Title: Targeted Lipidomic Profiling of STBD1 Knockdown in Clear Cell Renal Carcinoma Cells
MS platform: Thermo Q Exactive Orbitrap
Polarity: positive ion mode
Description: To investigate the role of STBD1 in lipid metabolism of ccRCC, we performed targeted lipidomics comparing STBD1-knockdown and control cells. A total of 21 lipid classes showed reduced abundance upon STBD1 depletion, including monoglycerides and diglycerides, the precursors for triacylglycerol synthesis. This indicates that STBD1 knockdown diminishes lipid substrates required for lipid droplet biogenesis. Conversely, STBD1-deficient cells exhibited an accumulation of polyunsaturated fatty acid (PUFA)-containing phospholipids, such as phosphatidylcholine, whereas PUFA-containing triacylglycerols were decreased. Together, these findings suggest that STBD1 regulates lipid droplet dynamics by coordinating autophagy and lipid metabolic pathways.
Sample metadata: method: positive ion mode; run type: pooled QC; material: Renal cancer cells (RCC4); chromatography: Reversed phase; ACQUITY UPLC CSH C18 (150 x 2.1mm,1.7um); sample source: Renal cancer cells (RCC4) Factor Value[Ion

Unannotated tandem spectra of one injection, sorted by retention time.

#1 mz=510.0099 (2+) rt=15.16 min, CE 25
93.586 2
97.483 3
98.882 2
123.092 7
134.530 2
180.392 2
194.129 3
209.682 2
295.566 2
304.299 9
337.851 2
347.674 2
510.010 100
522.597 3
528.928 2
529.590 2
597.785 2
715.716 4

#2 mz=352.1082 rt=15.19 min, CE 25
75.921 5
95.382 5
97.479 16
97.486 8
102.128 100
111.332 5
149.227 4
152.207 4
246.440 5

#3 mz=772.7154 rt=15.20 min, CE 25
100.987 5
169.998 5
184.074 20
220.765 6
271.013 6
325.728 5
334.888 5
482.312 6
584.249 5
772.716 100

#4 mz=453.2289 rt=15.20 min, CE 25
102.128 100
146.061 2
229.891 2

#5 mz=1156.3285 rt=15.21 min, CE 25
79.349 36
97.479 100
97.486 78
119.481 34
140.523 30
284.960 30
738.565 39

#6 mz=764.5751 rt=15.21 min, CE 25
97.482 2
102.128 100

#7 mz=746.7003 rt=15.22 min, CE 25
82.966 5
133.086 4
184.073 33
450.477 3
746.701 100

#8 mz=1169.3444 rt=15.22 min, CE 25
191.095 30
373.117 31
532.793 41
560.091 36
580.332 100
661.724 40
869.754 34
935.056 33
961.801 37
1077.578 37

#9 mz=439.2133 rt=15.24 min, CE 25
76.797 4
88.113 39
97.482 16
102.128 100

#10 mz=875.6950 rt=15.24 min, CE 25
95.118 10
152.815 10
181.047 14
183.080 12
184.074 100
185.077 13
240.057 15
259.714 11
349.231 13
433.328 28
449.284 14
461.363 18
491.333 13
543.866 14
545.452 26
617.468 24
673.536 19
679.908 12
703.544 35
717.567 60
733.558 25
829.693 27

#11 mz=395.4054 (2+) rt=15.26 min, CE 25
88.168 2
97.482 7
124.595 2
157.104 2
161.132 2
161.536 2
257.886 3
337.850 10
386.892 100
387.395 26
395.406 77
648.415 3
732.745 4

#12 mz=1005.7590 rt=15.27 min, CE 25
181.046 61
184.074 57
210.042 53
393.228 55
405.298 55
659.486 100
674.524 54
877.201 72
913.591 56
